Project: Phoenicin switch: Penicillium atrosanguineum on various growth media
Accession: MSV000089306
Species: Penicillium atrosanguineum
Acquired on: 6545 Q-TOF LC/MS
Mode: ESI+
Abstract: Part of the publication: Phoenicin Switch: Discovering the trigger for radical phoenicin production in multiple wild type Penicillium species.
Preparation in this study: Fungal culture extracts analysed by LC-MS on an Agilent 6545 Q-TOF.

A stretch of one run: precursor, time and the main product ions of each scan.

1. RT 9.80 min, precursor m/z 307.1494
[175.0366,20] | [271.1335,13] | [289.1426,100]

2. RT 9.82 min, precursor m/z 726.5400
[135.1170,7] | [140.0669,11] | [252.2326,20] | [270.2392,17] | [276.2678,29] | [348.2891,15] | [366.2969,18] | [482.4728,9] | [510.4642,38] | [528.4743,55] | [530.4965,11] | [546.4869,88] | [708.5374,100] | [709.5468,7]

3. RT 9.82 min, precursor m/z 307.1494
[175.0374,11] | [187.0404,9] | [189.0543,6] | [191.0309,5] | [271.1323,21] | [289.1425,100]

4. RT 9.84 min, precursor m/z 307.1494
[175.0395,11] | [189.0539,6] | [271.1303,11] | [289.1432,100]

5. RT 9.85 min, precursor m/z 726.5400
[173.0972,12] | [252.2336,19] | [276.2656,22] | [310.2315,12] | [334.2755,10] | [348.2840,4] | [366.3060,5] | [510.4620,27] | [516.4784,11] | [528.4742,38] | [529.4838,7] | [546.4839,100] | [547.5003,8] | [708.5349,71]

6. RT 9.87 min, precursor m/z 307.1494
[175.0384,20] | [271.1321,16] | [289.1426,100]

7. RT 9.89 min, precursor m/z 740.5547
[57.0697,5] | [119.0834,5] | [259.2408,9] | [266.2466,18] | [276.2686,12] | [362.3014,15] | [380.3167,11] | [496.4886,5] | [524.4793,17] | [542.4912,56] | [560.5036,100] | [561.5045,5] | [722.5546,85] | [723.5493,6]

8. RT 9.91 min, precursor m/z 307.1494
[175.0384,17] | [187.0395,5] | [189.0532,6] | [261.1471,4] | [271.1315,15] | [289.1430,100]

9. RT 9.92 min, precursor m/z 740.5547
[542.4941,6] | [560.5024,28] | [578.5111,11] | [722.5552,100] | [723.5540,7] | [740.5652,6]

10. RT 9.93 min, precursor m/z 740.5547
[133.0999,13] | [147.1153,10] | [259.2408,18] | [266.2467,7] | [276.2667,19] | [326.2668,7] | [362.3080,7] | [380.3082,15] | [524.4797,35] | [542.4914,68] | [544.5065,20] | [560.5006,99] | [722.5552,100] | [723.5634,7]

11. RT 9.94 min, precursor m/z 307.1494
[175.0395,17] | [187.0361,7] | [271.1315,16] | [289.1435,100]

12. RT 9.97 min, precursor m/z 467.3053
[150.0638,11] | [186.2211,10] | [246.2207,17] | [246.2525,2] | [405.7670,4] | [467.3109,100]

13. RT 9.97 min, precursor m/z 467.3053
[151.0684,11] | [186.2199,49] | [243.2031,10] | [284.1364,3] | [423.3231,9] | [467.3118,100]

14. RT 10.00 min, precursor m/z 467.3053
[83.0108,15] | [138.0627,21] | [166.0583,6] | [186.2235,33] | [423.2798,9] | [430.9660,9] | [449.3390,11] | [467.3105,100]

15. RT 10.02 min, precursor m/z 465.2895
[121.1021,33] | [282.0498,55] | [284.1351,55] | [360.2305,52] | [421.3061,100] | [421.8524,9]

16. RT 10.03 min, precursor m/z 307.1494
[175.0395,13] | [187.0386,7] | [271.1320,16] | [289.1429,100]

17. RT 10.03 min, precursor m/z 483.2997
[40.9595,6] | [186.2195,10] | [365.1754,5] | [407.2928,6] | [419.2864,7] | [420.2996,12] | [422.3326,6] | [442.3114,2] | [447.2900,8] | [449.3096,6] | [465.2949,38] | [466.3101,5] | [480.2193,4] | [483.3051,100]

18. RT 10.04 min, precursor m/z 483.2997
[186.2188,77] | [253.1556,24] | [295.1640,17] | [405.2736,48] | [407.2859,9] | [420.2990,19] | [423.2803,7] | [437.2969,35] | [447.2885,18] | [452.2879,14] | [465.2952,100] | [465.7562,7] | [466.2954,21] | [483.3056,56]

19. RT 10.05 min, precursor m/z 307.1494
[175.0386,19] | [187.0383,6] | [271.1315,12] | [289.1431,100] | [290.1438,4]

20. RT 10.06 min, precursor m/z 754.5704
[259.2408,5] | [276.2686,11] | [277.2540,5] | [280.2631,12] | [376.3203,5] | [394.3303,6] | [538.4938,17] | [556.5087,40] | [557.5099,6] | [558.5201,8] | [574.5186,70] | [575.5246,7] | [736.5701,100] | [737.5692,12]

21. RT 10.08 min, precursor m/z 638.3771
[109.1032,24] | [163.0739,16] | [325.1253,18] | [340.1330,36] | [346.2604,8] | [358.1436,100] | [358.3063,20] | [368.1321,42] | [386.1415,15] | [458.3197,33] | [476.3347,20] | [620.3841,51] | [634.3987,14] | [635.2870,16]

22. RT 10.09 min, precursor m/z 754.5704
[556.5043,4] | [574.5171,36] | [592.5233,7] | [736.5715,100] | [737.5728,5] | [754.5804,12]

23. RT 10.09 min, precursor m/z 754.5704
[147.1158,9] | [259.2375,11] | [276.2681,11] | [277.2734,6] | [298.2713,5] | [336.2853,9] | [355.3358,7] | [394.3273,11] | [538.4965,19] | [556.5076,65] | [574.5176,81] | [575.5161,6] | [736.5718,100] | [737.5814,9]

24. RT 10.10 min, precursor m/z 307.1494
[173.0226,4] | [175.0383,18] | [187.0379,5] | [271.1313,13] | [289.1434,100]

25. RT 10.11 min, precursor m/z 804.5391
[71.0727,4] | [86.0960,24] | [146.9812,100] | [465.2337,7] | [599.4984,17] | [621.4830,44] | [745.4805,14]

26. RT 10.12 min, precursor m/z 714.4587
[184.0721,100] | [573.4843,6] | [599.5010,5] | [714.4684,79]

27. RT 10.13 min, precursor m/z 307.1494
[175.0383,13] | [187.0389,5] | [271.1325,14] | [289.1433,100]

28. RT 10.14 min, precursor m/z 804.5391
[81.0695,5] | [86.0960,26] | [146.9814,100] | [599.5024,17] | [621.4851,68] | [622.4833,4] | [745.4756,11]

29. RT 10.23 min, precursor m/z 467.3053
[57.0704,2] | [95.0093,1] | [138.0646,3] | [150.0684,2] | [166.0581,6] | [186.2186,10] | [267.1704,3] | [365.2410,2] | [375.0755,2] | [421.3116,3] | [423.2870,3] | [423.3225,2] | [449.3036,4] | [467.3120,100]

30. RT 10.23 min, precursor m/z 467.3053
[107.0455,12] | [138.0616,11] | [146.1081,17] | [149.0540,22] | [150.0684,14] | [186.2221,100] | [206.1473,35] | [281.1134,20] | [381.2522,16] | [467.3103,15]

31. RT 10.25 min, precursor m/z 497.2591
[150.0642,26] | [183.0763,18] | [186.2191,54] | [228.1110,25] | [247.0938,11] | [325.1316,16] | [341.1999,12] | [355.2216,15] | [371.2170,100] | [371.2451,29] | [382.2249,12] | [411.2153,10] | [469.2699,16] | [479.2706,25]

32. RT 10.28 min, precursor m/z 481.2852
[355.2239,66] | [481.2916,100]

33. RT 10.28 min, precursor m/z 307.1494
[175.0388,14] | [271.1325,11] | [289.1432,100]

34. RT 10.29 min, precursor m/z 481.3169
[165.0487,12] | [167.0663,17] | [186.2234,8] | [339.2618,5] | [355.2234,100] | [356.2289,12] | [441.2998,12] | [453.2964,17] | [463.3145,10]

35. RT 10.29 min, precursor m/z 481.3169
[45.0331,6] | [149.0541,6] | [355.2238,100]

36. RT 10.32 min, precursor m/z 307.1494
[135.1135,4] | [175.0391,17] | [187.0360,6] | [189.0546,7] | [201.0528,5] | [271.1321,13] | [289.1434,100]

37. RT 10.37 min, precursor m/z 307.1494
[175.0383,28] | [187.0371,9] | [215.0685,7] | [271.1318,38] | [289.1420,100]

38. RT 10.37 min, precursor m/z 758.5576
[102.0913,2] | [184.0735,17] | [758.5683,100]

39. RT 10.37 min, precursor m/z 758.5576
[184.0734,100]

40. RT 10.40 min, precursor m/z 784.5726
[184.0716,84] | [185.0736,6] | [784.5826,100]

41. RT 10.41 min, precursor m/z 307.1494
[175.0390,13] | [187.0357,5] | [189.0548,6] | [191.0317,5] | [271.1320,26] | [289.1425,100]

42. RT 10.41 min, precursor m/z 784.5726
[102.0759,1] | [184.0718,10] | [599.5213,1] | [780.3305,1] | [784.5834,100]

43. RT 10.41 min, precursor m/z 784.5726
[184.0734,100] | [493.3726,5] | [784.5814,96]

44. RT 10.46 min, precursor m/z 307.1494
[175.0375,14] | [187.0385,6] | [261.1482,5] | [271.1323,12] | [289.1435,100]

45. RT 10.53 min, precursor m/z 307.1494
[175.0378,24] | [189.0547,9] | [201.0527,5] | [271.1327,17] | [289.1428,100] | [307.1506,5]

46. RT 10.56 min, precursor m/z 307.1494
[175.0391,11] | [271.1298,18] | [289.1436,100]

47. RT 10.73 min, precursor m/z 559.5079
[59.0589,15] | [200.8621,11] | [531.2913,4] | [559.5135,100]

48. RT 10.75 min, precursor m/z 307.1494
[163.0396,4] | [175.0391,15] | [189.0552,4] | [271.1328,14] | [289.1423,100]

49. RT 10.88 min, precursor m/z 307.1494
[97.0994,5] | [175.0353,13] | [186.9355,4] | [189.0536,13] | [245.1527,4] | [271.1318,18] | [289.1429,100]

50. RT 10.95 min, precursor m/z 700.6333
[102.0904,6] | [264.2670,12] | [282.2773,20] | [300.2859,12] | [400.3750,5] | [442.3834,5] | [646.6080,6] | [664.6179,33] | [665.6296,5] | [682.6329,100] | [683.6299,8] | [700.6411,73]

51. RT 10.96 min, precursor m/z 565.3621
[94.0354,16] | [167.0996,17] | [223.1319,29] | [282.2795,28] | [319.2133,20] | [375.2461,28] | [418.2687,59] | [431.2751,20] | [502.3600,35] | [519.2913,16] | [519.3668,33] | [520.3588,19] | [547.3525,32] | [565.3691,100]

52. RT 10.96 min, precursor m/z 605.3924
[234.1211,13] | [262.1533,8] | [263.1559,15] | [266.1078,11] | [335.1852,9] | [375.2561,9] | [418.2604,12] | [445.2874,25] | [488.3418,12] | [541.3883,15] | [542.3919,100] | [559.3918,16] | [560.3908,8] | [605.3987,34]

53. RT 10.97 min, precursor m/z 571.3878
[43.0537,21] | [60.0429,25] | [79.0530,42] | [85.0989,30] | [94.0718,35] | [95.0835,59] | [137.1337,11] | [235.1324,100] | [236.2627,4] | [291.1097,14] | [291.1630,7] | [337.2715,80] | [338.2741,17] | [571.3923,97]

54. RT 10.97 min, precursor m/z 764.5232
[60.0434,34] | [101.0702,43] | [102.0907,100] | [764.5339,43]

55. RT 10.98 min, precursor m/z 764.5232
[60.0435,86] | [101.0702,61] | [102.0906,100]

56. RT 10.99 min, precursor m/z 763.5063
[60.0432,8] | [101.0702,100] | [102.0905,18] | [763.5168,34]

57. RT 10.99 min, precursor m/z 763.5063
[59.0593,6] | [60.0434,11] | [101.0704,100] | [102.0904,12]

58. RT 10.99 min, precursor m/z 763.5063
[59.0594,26] | [60.0434,34] | [101.0702,100] | [102.0903,4]

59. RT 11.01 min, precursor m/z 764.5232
[60.0435,35] | [101.0701,35] | [102.0907,100]

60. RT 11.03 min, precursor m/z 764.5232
[60.0434,37] | [101.0701,35] | [102.0908,100]

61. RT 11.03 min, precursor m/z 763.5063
[60.0434,6] | [101.0701,100] | [102.0904,12] | [763.5176,28]

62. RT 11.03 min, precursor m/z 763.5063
[59.0594,21] | [60.0435,25] | [101.0700,100] | [102.0901,5]

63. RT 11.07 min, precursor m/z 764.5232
[60.0437,84] | [101.0702,53] | [102.0906,100]

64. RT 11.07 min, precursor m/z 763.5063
[59.0593,27] | [60.0436,27] | [101.0702,100] | [102.0901,4]

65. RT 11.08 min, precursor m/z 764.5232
[60.0435,32] | [101.0703,51] | [102.0904,100] | [764.5324,37]

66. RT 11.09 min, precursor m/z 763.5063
[60.0436,5] | [101.0701,100] | [102.0903,13] | [763.5162,31]

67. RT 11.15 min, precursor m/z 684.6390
[60.0431,10] | [282.2750,27] | [300.2858,5] | [318.3000,6] | [384.3832,10] | [426.3937,9] | [630.6086,7] | [648.6293,12] | [666.6360,100] | [667.6405,8] | [684.6490,72]

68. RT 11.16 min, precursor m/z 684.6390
[60.0437,33] | [111.0762,4] | [265.2517,5] | [282.2787,25] | [300.2799,11] | [426.3930,5] | [648.5519,5] | [648.6234,15] | [666.6368,100] | [667.0986,5] | [667.6395,13] | [684.6487,69]

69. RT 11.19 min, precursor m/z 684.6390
[60.0430,5] | [101.0705,5] | [282.2772,23] | [300.2874,6] | [349.1343,6] | [453.4441,5] | [618.6014,4] | [648.6256,13] | [649.6349,6] | [666.6388,100] | [666.9736,4] | [667.6387,11]

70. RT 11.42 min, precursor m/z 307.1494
[107.0484,6] | [109.0637,5] | [163.0744,8] | [173.0606,5] | [175.0389,25] | [187.0359,12] | [271.1327,35] | [289.1422,100] | [290.1449,9]

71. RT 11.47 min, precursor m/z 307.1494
[43.0538,100] | [55.0521,69] | [91.0527,51] | [93.0688,40] | [135.0466,30] | [141.0667,39] | [172.0892,38] | [173.0204,99] | [175.0395,26] | [187.0357,79] | [189.0546,63] | [201.0579,26] | [227.0675,31] | [259.1351,24]

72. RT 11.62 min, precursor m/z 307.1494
[69.0679,6] | [175.0370,23] | [185.1308,5] | [187.0379,6] | [189.0562,6] | [193.0480,6] | [203.0720,9] | [243.1006,4] | [247.1807,5] | [261.1422,8] | [271.1329,15] | [289.1417,100]

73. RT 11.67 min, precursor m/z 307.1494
[175.0394,12] | [189.0518,5] | [191.0318,6] | [271.1323,17] | [289.1427,100] | [290.1436,6]

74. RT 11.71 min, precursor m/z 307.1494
[55.0537,4] | [113.0959,4] | [175.0393,15] | [187.0369,9] | [191.0667,4] | [271.1291,27] | [289.1430,100]

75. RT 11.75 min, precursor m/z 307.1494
[55.0522,4] | [175.0385,15] | [187.0401,5] | [189.0551,6] | [201.0536,5] | [271.1314,11] | [289.1426,100]

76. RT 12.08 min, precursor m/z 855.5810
[792.5825,7] | [809.5881,100] | [809.8511,6] | [810.5817,15] | [855.5923,72]

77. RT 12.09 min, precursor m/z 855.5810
[792.5840,12] | [809.5897,100] | [810.5943,19]

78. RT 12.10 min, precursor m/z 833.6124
[95.0840,5] | [130.1582,3] | [133.1000,3] | [195.1383,3] | [235.1291,17] | [245.2285,2] | [531.4037,6] | [532.4161,2] | [553.3854,36] | [554.3851,5] | [599.4957,7] | [621.4856,15] | [622.4845,4] | [833.6214,100]

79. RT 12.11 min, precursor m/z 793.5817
[109.1000,33] | [123.1147,7] | [195.0986,33] | [245.2235,10] | [263.2348,27] | [491.3661,25] | [513.3539,100] | [513.8549,5] | [514.3574,15] | [599.5049,9] | [621.4857,23] | [725.5062,5] | [789.3935,6]

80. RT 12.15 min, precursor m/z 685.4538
[67.0531,37] | [81.0688,25] | [95.0859,10] | [109.0998,17] | [150.1362,14] | [155.1086,20] | [189.1635,18] | [195.0982,46] | [383.2416,26] | [405.2243,73] | [445.2597,16] | [491.3708,38] | [513.3511,65] | [685.4602,100]

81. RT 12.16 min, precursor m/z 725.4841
[81.0679,4] | [109.1001,11] | [121.1021,5] | [127.1119,4] | [147.1194,4] | [195.0988,14] | [235.1289,13] | [269.1668,4] | [445.2537,38] | [513.3557,40] | [514.3575,4] | [553.3823,23] | [657.3934,4] | [725.4937,100]

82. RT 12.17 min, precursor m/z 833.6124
[81.0693,16] | [109.0997,3] | [211.0940,5] | [235.1276,57] | [531.3959,8] | [553.3816,39] | [554.3779,7] | [599.5043,13] | [622.4861,3] | [765.5242,10] | [766.5286,7] | [790.1360,3] | [828.7836,3] | [833.6223,100]

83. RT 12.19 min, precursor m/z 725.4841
[85.0648,6] | [95.0835,8] | [109.1026,10] | [137.0925,6] | [163.1447,7] | [195.0992,24] | [235.1279,21] | [275.1593,4] | [445.2516,54] | [491.3717,4] | [513.3511,20] | [553.3832,26] | [554.3864,10] | [725.4935,100]

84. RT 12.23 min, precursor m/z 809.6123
[67.0524,53] | [99.1155,34] | [107.0842,31] | [109.0996,31] | [137.1332,20] | [186.1411,28] | [235.1282,91] | [240.2430,21] | [529.3822,67] | [531.3979,50] | [553.3858,100] | [575.4983,73] | [597.4833,47] | [605.4106,32]

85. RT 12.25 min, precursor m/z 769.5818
[60.0429,39] | [95.0835,22] | [109.1032,6] | [123.1185,8] | [195.0985,100] | [487.3280,12] | [489.3522,36] | [513.3548,35] | [575.4990,32] | [597.4817,36] | [598.4818,10] | [685.4678,14] | [701.5045,15] | [764.8547,8]

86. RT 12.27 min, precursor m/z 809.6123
[79.0530,8] | [85.1014,12] | [93.0688,7] | [133.0642,7] | [235.1300,22] | [261.2143,8] | [529.3820,16] | [531.3967,7] | [532.4109,8] | [553.3909,11] | [575.4969,12] | [597.4799,10] | [741.5316,9] | [809.6231,100]

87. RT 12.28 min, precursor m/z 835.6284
[133.0999,18] | [135.1169,19] | [167.1419,19] | [235.1303,100] | [531.4044,22] | [551.3722,19] | [553.3867,52] | [554.3948,24] | [555.4001,61] | [601.5135,40] | [623.4973,50] | [734.5471,12] | [789.6189,20] | [808.0124,23]

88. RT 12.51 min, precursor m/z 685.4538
[69.0688,11] | [81.0712,11] | [83.0837,23] | [95.0856,4] | [109.0997,11] | [149.1301,13] | [155.1018,9] | [195.0956,14] | [226.9479,8] | [405.2252,45] | [406.2266,31] | [513.3538,100] | [617.3567,20]

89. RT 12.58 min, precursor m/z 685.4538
[155.1061,13] | [195.1011,27] | [235.1270,12] | [263.1954,24] | [405.2235,29] | [473.2914,5] | [491.3711,13] | [513.3545,100]

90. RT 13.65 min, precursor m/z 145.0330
[55.9335,11] | [62.9291,10] | [62.9819,100] | [103.9538,7] | [104.0089,50]

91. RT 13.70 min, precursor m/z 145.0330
[55.9342,6] | [62.9816,11] | [96.9604,16] | [103.9561,9] | [104.0089,100] | [145.0358,5]
